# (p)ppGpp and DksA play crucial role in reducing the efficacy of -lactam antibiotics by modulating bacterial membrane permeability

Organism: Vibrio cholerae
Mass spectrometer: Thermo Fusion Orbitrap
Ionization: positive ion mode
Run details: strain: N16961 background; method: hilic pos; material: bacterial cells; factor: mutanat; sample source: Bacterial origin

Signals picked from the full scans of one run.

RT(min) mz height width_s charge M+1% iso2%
1.02 672.4322 3.7e4 7 3 92 -
1.02 823.4287 3.1e4 9 - - -
1.02 655.3982 2.1e4 7 - - -
1.05 284.2949 2.1e4 10 - - -
1.08 796.5692 6.1e4 7 - - -
1.08 809.5397 5.3e4 7 2 97 -
1.08 429.2436 4.3e4 7 - - -
1.08 389.2534 3.3e4 7 - - -
1.08 634.4216 3.3e4 7 - - -
1.08 512.1924 2.1e4 7 - - -
1.13 534.3062 6.2e4 9 - - -
1.13 531.2583 4.7e4 7 - - -
1.13 551.1445 3.6e4 7 - - -
1.13 892.6568 3.5e4 7 - - -
1.13 598.3824 3.2e4 9 - - -
1.13 532.3842 3.0e4 9 - - -
1.13 664.4627 2.8e4 10 - - -
1.16 351.2436 5.9e4 7 - - -
1.16 593.4420 5.6e4 7 - - -
1.16 601.4395 5.2e4 7 - - -
1.16 297.1333 4.8e4 9 - - -
1.16 521.3849 4.6e4 7 - - -
1.16 535.4003 2.9e4 7 - - -
1.16 820.5989 2.7e4 7 - - -
1.16 269.1284 2.5e4 12 - - -
1.19 469.1625 6.1e4 7 - - -
1.19 533.7180 6.0e4 7 - - -
1.19 770.0486 5.8e4 7 - - -
1.19 659.9830 5.1e4 7 - - -
1.19 623.4526 5.1e4 7 2 60 -
1.19 645.4655 5.0e4 7 2 83 -
1.19 456.7931 3.2e4 9 2 49 -
1.19 548.3745 3.0e4 12 2 77 -
1.19 353.2224 2.9e4 16 - - -
1.19 691.9586 1.6e4 7 - - -
1.22 622.1049 6.0e4 5 - - -
1.22 139.9147 5.7e4 9 - - -
1.22 755.5310 5.6e4 7 2 91 -
1.22 835.5861 5.4e4 7 - - -
1.22 712.0065 5.3e4 7 - - -
1.22 813.5731 5.3e4 7 2 98 -
1.22 568.7350 5.1e4 5 - - -
1.22 583.4102 4.8e4 5 - - -
1.22 689.9934 4.7e4 7 - - -
1.22 563.2652 4.3e4 7 - - -
1.22 778.0461 4.0e4 7 - - -
1.22 549.2589 4.0e4 7 - - -
1.22 324.2017 3.9e4 7 - - -
1.22 500.2982 3.8e4 7 - - -
1.22 799.5572 3.7e4 7 - - -
1.22 123.0805 2.9e4 9 - - -
1.22 678.4452 1.1e4 9 - - -
1.25 406.7854 5.6e4 9 2 44 -
1.25 464.2280 4.7e4 7 - - -
1.25 336.2017 4.5e4 7 - - -
1.25 636.7803 4.1e4 7 - - -
1.25 357.1311 4.0e4 7 - - -
1.25 287.7798 2.4e4 9 - - -
1.25 791.5267 2.4e4 7 - - -
1.25 213.8472 2.3e4 7 - - -
1.28 305.2687 1.3e4 7 - - -
1.31 764.4028 4.6e4 7 - - -
1.31 766.4191 4.3e4 7 - - -
1.31 601.3697 3.9e4 5 - - -
1.31 675.9415 3.2e4 7 - - -
1.31 549.4879 1.8e4 7 - - -
1.34 244.1908 5.8e4 11 - - -
1.34 636.4600 3.9e4 5 - - -
1.34 787.5260 3.6e4 5 2 109 -
1.34 226.1801 3.0e4 7 - - -
1.34 599.3785 2.6e4 7 - - -
1.34 318.1914 2.5e4 16 - - -
1.34 276.2534 1.3e4 16 - - -
1.37 530.2044 6.2e4 5 - - -
1.37 288.2900 6.1e4 7 - - -
1.37 242.2841 6.1e4 7 - - -
1.37 606.3694 5.5e4 5 1 22 -
1.37 258.2792 5.5e4 5 - - -
1.37 584.3563 5.2e4 7 2 57 -
1.37 344.2277 5.2e4 7 - - -
1.37 650.3957 5.1e4 5 2 65 -
1.37 608.3848 4.6e4 5 - - -
1.37 645.9373 4.5e4 9 - - -
1.37 562.3430 4.5e4 7 2 49 -
1.37 314.3420 4.4e4 9 - - -
1.37 388.2541 4.2e4 5 - - -
1.37 520.3324 4.2e4 5 - - -
1.37 738.4479 4.0e4 5 2 48 -
1.37 528.1887 3.9e4 7 - - -
1.37 716.4350 3.8e4 5 - - -
1.37 540.3302 3.8e4 7 - - -
1.37 525.3534 3.7e4 7 3 96 -
1.37 432.2801 3.5e4 5 - - -
1.37 564.3587 3.3e4 7 - - -
1.37 214.2529 3.3e4 7 - - -
1.37 234.2064 3.1e4 5 - - -
1.37 315.1341 2.8e4 9 - - -
1.37 476.2746 2.7e4 5 - - -
1.37 556.2201 2.4e4 5 - - -
1.37 365.1573 2.2e4 7 - - -
1.37 409.1834 2.1e4 5 - - -
1.37 362.3266 2.0e4 7 - - -
1.37 446.2385 1.8e4 12 - - -
1.37 518.3174 1.7e4 7 - - -
1.37 344.2544 1.4e4 7 - - -
1.37 496.3037 1.3e4 7 - - -
1.37 282.2217 1.2e4 48 - - -
1.40 186.2216 2.9e4 7 - - -
1.40 239.1489 2.6e4 12 - - -
1.40 321.1310 2.1e4 11 - - -
1.40 616.8344 1.7e4 7 - - -
1.40 316.1756 1.5e4 16 - - -
1.43 277.1048 1.8e4 14 - - -
1.46 234.9172 3.5e4 28 - - -
1.46 233.0786 3.2e4 14 - - -
1.46 285.2285 3.0e4 11 - - -
1.46 300.2019 2.7e4 18 - - -
1.46 453.3435 2.0e4 12 - - -
1.46 174.1601 1.8e4 21 - - -
1.46 340.2595 1.6e4 14 - - -
1.46 176.8753 1.2e4 14 - - -
1.46 306.7081 9.8e3 14 - - -
1.46 566.4279 8.5e3 9 - - -
1.46 146.0812 8.4e3 9 - - -
1.46 215.2230 6.9e3 9 - - -
1.46 94.9297 6.7e3 11 - - -
1.49 195.1227 3.3e4 16 - - -
1.49 173.1285 3.2e4 19 - - -
1.49 164.0931 2.8e4 11 - - -
1.49 138.9383 2.3e4 28 - - -
1.49 165.0509 2.2e4 23 - - -
1.49 158.0125 2.0e4 14 - - -
1.49 218.9433 1.9e4 27 - - -
1.49 245.1860 1.7e4 16 - - -
1.49 265.1314 1.6e4 14 - - -
1.49 158.8432 1.5e4 16 - - -
1.49 194.1175 1.5e4 30 - - -
1.49 138.0914 1.5e4 11 - - -
1.49 414.6179 1.4e4 14 - - -
1.49 231.1816 1.4e4 12 - - -
1.49 156.8452 1.2e4 16 - - -
1.49 297.2399 1.0e4 21 - - -
1.49 289.1412 1.0e4 18 - - -
1.49 169.0972 9.9e3 12 - - -
1.49 256.1755 9.6e3 12 - - -
1.49 236.9153 8.9e3 14 - - -
1.49 299.0943 8.6e3 23 - - -
1.49 398.2416 8.4e3 16 - - -
1.49 220.9015 8.1e3 14 - - -
1.49 196.9523 6.5e3 11 - - -
1.49 456.5707 6.4e3 11 - - -
1.49 170.1288 6.3e3 12 - - -
1.49 454.5732 5.9e3 11 - - -
1.49 308.7056 5.2e3 9 - - -
1.49 304.7104 4.4e3 9 - - -
1.52 334.6935 3.5e4 18 - - -
1.52 486.5532 2.8e4 16 - - -
1.52 468.5818 2.8e4 16 - - -
1.52 244.7869 2.4e4 18 - - -
1.52 231.0993 2.4e4 20 - - -
1.52 246.7840 2.3e4 20 - - -
1.52 264.7554 2.3e4 18 - - -
1.52 299.1984 2.2e4 16 - - -
1.52 318.7195 2.2e4 18 - - -
1.52 542.5144 1.8e4 16 - - -
1.52 265.1960 1.7e4 32 2 31 -
1.52 271.1307 1.5e4 19 - - -
1.52 211.0843 1.2e4 14 - - -
1.52 361.7124 1.0e4 14 - - -
1.52 380.6725 1.0e4 14 - - -
1.52 482.5588 9.6e3 14 - - -
1.52 248.7813 9.3e3 23 - - -
1.52 526.5402 8.8e3 14 - - -
1.52 616.4472 8.7e3 12 - - -
1.52 602.4705 8.3e3 12 - - -
1.52 182.0924 7.6e3 12 - - -
1.52 445.1201 6.6e3 44 - - -
1.52 304.7427 6.4e3 18 - - -
1.52 540.5176 6.3e3 11 - - -
1.52 357.2403 6.0e3 14 - - -
1.52 251.2047 5.9e3 67 - - -
1.52 440.5966 5.6e3 9 - - -
1.52 719.3961 5.6e3 9 - - -
1.52 315.2531 5.5e3 18 - - -
1.52 118.1227 5.0e3 11 - - -
1.52 116.0529 5.0e3 30 - - -
1.52 376.6782 4.9e3 14 - - -
1.52 496.4208 4.9e3 14 - - -
1.55 124.0524 2.8e4 16 - - -
1.55 412.6206 2.6e4 16 - - -
1.55 202.2165 2.1e4 14 - - -
1.55 544.5117 1.9e4 14 - - -
1.55 189.0524 1.8e4 12 - - -
1.55 363.7098 1.6e4 14 - - -
1.55 392.6519 1.6e4 16 - - -
1.55 96.9219 1.5e4 25 - - -
1.55 151.0965 1.4e4 18 - - -
1.55 558.4886 1.4e4 14 - - -
1.55 398.6440 1.3e4 18 - - -
1.55 618.4444 1.2e4 14 - - -
